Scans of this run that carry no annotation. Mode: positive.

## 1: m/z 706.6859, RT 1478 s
- top, 50-100%: 580.345; 630.677; 648.503; 675.722
- high, 20-50%: 184.050; 687.234; 688.417
- mid, 5-20%: 356.350; 357.418; 453.241

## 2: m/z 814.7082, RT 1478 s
- top, 50-100%: 184.074
- high, 20-50%: 264.271; 265.273
- mid, 5-20%: 266.277; 282.278

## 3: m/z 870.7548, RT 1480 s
- top, 50-100%: 794.586
- high, 20-50%: 812.472
- mid, 5-20%: 184.022; 632.555; 650.544

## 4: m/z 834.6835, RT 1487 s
- top, 50-100%: 834.685
- mid, 5-20%: 184.075
- low, 0-5%: 92.859; 185.078; 186.079; 747.493

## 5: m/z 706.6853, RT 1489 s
- top, 50-100%: 184.074
- mid, 5-20%: 580.368
- low, 0-5%: 236.936; 307.817; 357.362; 392.330; 443.160

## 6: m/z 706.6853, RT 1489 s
- top, 50-100%: 184.031; 580.468; 675.678; 688.679; 706.694
- mid, 5-20%: 454.326; 565.703; 579.715; 630.603; 648.747

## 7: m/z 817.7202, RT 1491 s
- top, 50-100%: 184.029
- mid, 5-20%: 676.653; 693.734; 799.716
- low, 0-5%: 561.507; 798.740

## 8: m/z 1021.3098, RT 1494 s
- top, 50-100%: 961.724; 962.792
- high, 20-50%: 711.616; 939.667; 977.828; 988.954; 1002.813
- mid, 5-20%: 385.350; 761.902; 881.766

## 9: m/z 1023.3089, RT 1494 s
- top, 50-100%: 963.664; 964.642
- mid, 5-20%: 839.765; 840.708

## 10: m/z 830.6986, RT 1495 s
- top, 50-100%: 184.033
- low, 0-5%: 811.739; 812.728

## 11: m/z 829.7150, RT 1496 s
- top, 50-100%: 183.996
- mid, 5-20%: 688.694; 769.609; 811.679
- low, 0-5%: 787.608

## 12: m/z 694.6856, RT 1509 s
- top, 50-100%: 338.407; 676.611
- high, 20-50%: 340.422; 353.211
- mid, 5-20%: 382.348; 437.236; 483.550; 618.919; 636.673; 659.746

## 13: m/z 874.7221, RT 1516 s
- top, 50-100%: 184.044; 874.713
- high, 20-50%: 185.032
- mid, 5-20%: 186.031; 506.315
- low, 0-5%: 831.678

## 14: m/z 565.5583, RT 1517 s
- top, 50-100%: 297.241; 309.259
- high, 20-50%: 141.151; 155.041; 169.123; 183.131; 197.196; 239.264; 253.220; 291.249

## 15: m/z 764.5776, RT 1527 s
- top, 50-100%: 102.128
- high, 20-50%: 184.074; 268.301; 746.543
- mid, 5-20%: 185.079; 243.809; 324.009; 535.439; 641.214; 698.866

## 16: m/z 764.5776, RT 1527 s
- top, 50-100%: 497.414; 746.524
- high, 20-50%: 535.441; 623.551; 745.517
- mid, 5-20%: 268.320; 507.344; 536.467; 663.340; 704.342

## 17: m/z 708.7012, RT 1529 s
- top, 50-100%: 632.652; 650.489
- high, 20-50%: 690.651
- mid, 5-20%: 358.370; 648.893; 651.540; 662.913; 675.660; 676.778; 691.548

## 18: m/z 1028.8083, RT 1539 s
- top, 50-100%: 764.497
- high, 20-50%: 504.414; 746.601; 845.818; 968.705; 969.775
- mid, 5-20%: 946.702; 967.680; 998.831; 1010.893

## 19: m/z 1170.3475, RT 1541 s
- top, 50-100%: 1152.948
- high, 20-50%: 906.932; 1026.834; 1031.665; 1110.967; 1153.939
- mid, 5-20%: 310.115; 916.170; 1051.858; 1069.006

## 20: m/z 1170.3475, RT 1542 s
- top, 50-100%: 1026.120; 1051.092; 1111.718; 1152.614
- high, 20-50%: 790.882; 887.499; 955.923; 995.939; 1052.824; 1110.908

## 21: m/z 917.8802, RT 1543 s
- top, 50-100%: 605.853
- mid, 5-20%: 899.816

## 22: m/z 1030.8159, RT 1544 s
- top, 50-100%: 506.339; 748.534; 766.497; 972.722
- high, 20-50%: 683.486; 765.400; 970.146; 984.742; 986.825; 998.968

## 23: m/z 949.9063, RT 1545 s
- top, 50-100%: 399.360; 605.602
- high, 20-50%: 606.605
- mid, 5-20%: 268.302; 338.307; 400.364

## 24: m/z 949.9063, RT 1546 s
- top, 50-100%: 399.663; 606.187
- high, 20-50%: 605.552

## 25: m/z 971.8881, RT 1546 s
- top, 50-100%: 940.035
- high, 20-50%: 940.997
- low, 0-5%: 840.986

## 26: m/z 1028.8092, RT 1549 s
- top, 50-100%: 746.634; 764.615; 969.085; 995.849; 996.896; 998.875
- high, 20-50%: 504.392; 946.807; 969.795; 1010.688

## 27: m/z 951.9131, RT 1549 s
- top, 50-100%: 399.361; 400.364; 606.605; 607.609
- high, 20-50%: 401.367
- mid, 5-20%: 268.301; 338.308; 339.311; 605.602; 951.920

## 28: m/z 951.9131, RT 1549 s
- top, 50-100%: 399.350; 400.319; 606.597; 607.581
- high, 20-50%: 401.314; 605.562

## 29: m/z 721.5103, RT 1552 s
- top, 50-100%: 183.976; 397.310; 703.787
- high, 20-50%: 338.377; 464.411; 492.584; 597.558; 661.729; 702.574; 704.661

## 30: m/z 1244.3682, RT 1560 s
- top, 50-100%: 896.851; 1226.975; 1228.066
- high, 20-50%: 837.573; 897.941; 922.678; 923.926; 924.782; 948.895; 1214.967

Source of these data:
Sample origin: Homo sapiens
Mass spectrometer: LTQ Orbitrap Velos
Strain: HEK293T
Treatment: viral protein NSP5 plasmid
Time: 48 h
Material: cells
Project: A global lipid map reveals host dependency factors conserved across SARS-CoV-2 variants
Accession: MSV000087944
